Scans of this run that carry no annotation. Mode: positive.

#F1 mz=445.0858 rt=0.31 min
strong (>30%): 158.9965 279.0387 219.0177 170.9967 189.0070 265.0228 249.0282 177.0072
medium (5-30%): 91.0574 282.0138 231.0175 309.0483 237.0282 201.0069 261.0284 144.9810 359.0301 98.9755 110.9755 300.0223 291.0381 243.0179 280.0428 128.9855 279.0054 266.0312 167.0558
weak (<5%): 205.0013

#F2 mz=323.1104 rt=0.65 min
strong (>30%): 323.1107
medium (5-30%): 195.1294 232.9282 146.1237

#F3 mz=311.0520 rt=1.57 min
strong (>30%): 311.0537
medium (5-30%): 73.0287 89.0597 173.0212 288.9290 176.1824 167.0351 123.0809 139.1476 225.1105 101.0592

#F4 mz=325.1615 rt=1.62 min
strong (>30%): 325.1617
medium (5-30%): 307.1526
weak (<5%): 64.9778 117.0906 99.0442 108.0090 128.0801 85.1089

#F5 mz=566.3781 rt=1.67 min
strong (>30%): 102.0916 183.1130 566.3816
medium (5-30%): 126.0548 123.1163 175.8050 421.9593 510.9244 64.9778 124.9137

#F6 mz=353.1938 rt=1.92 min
strong (>30%): 353.1941
weak (<5%): 87.0443 293.8000 64.0752

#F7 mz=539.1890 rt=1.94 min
strong (>30%): 539.1887 175.0365
medium (5-30%): 164.9852 102.0913 100.8884

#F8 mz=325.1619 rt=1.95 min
strong (>30%): 325.1622
medium (5-30%): 64.9779 181.0498 123.1171
weak (<5%): 251.1256 145.0490 133.0865 282.9040 87.0443 202.1077 256.9049 102.0920 243.2055 95.0490 67.9617

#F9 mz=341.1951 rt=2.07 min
strong (>30%): 341.1936
medium (5-30%): 186.1125
weak (<5%): 93.0700 80.9480 57.0339 133.0864 99.0442 267.1546 74.0967 225.1108 241.2812 87.0441 101.0596 183.1034 201.2391 84.0273

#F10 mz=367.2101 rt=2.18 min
strong (>30%): 367.2097
weak (<5%): 251.0889 349.1984 90.9769 235.0936 351.7677 357.7484 284.3569 170.1389 317.9273 356.8876 161.0951 69.0342 57.0569

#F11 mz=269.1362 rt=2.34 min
strong (>30%): 269.1359
medium (5-30%): 245.0696 138.0915 227.0594 263.0799 125.0599
weak (<5%): 246.0736 107.0492 251.1269 209.1170 127.0755 210.1207 228.0633 171.0341 101.0597 156.1020 233.1531 123.0804 209.0491 107.0853 73.0288 264.0849 81.0698 189.0433 93.0698 97.0649 69.0701 250.0759

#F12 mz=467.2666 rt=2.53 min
strong (>30%): 467.2638
medium (5-30%): 87.0440 351.1780 409.2176 89.0600 170.0769
weak (<5%): 63.0548

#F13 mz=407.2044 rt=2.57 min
strong (>30%): 407.2006
medium (5-30%): 181.0487 389.1936 208.0732 333.0643 226.0843
weak (<5%): 279.9613 252.8445 265.1113 251.1257 75.0778

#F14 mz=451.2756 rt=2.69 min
strong (>30%): 451.2760
medium (5-30%): 89.0598 133.0862 335.1835
weak (<5%): 85.0646 393.2279 158.0994 336.1870 50.0718 84.9874

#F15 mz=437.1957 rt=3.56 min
strong (>30%): 437.1941
medium (5-30%): 90.9767
weak (<5%): 149.0242 340.2470 63.9809

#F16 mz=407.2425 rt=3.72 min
strong (>30%): 407.2396
medium (5-30%): 90.9767 80.9479 220.9346 271.3302

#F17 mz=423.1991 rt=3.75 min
strong (>30%): 423.1987
medium (5-30%): 90.9768 220.9348 288.9212
weak (<5%): 381.1307 156.9870 354.1044 334.6835 279.7636 62.9619

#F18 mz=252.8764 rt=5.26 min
strong (>30%): 184.8890
medium (5-30%): 185.8889 87.0442 152.0071 195.0126
weak (<5%): 60.0449 194.0538 81.0702 151.0117 95.0857 211.0435 69.0703 57.0705 83.0856 55.0549 107.0851 123.1166 212.0425 128.9444 224.0927 107.0590 77.8950 59.0608 82.0651 79.0359 50.9157

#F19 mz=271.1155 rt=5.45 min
strong (>30%): 271.1150 230.1398 184.8890 231.1241
medium (5-30%): 162.9972 124.0869 135.0028
weak (<5%): 189.1132 148.0867 90.9764 133.9829 149.0709 57.0704 254.2484 133.9726 71.0857 225.1092 64.9774 71.0252

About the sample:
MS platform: Q Exactive
Sample: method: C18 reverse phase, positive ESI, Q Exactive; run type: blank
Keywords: SEED, untargeted metabolomics, fecal
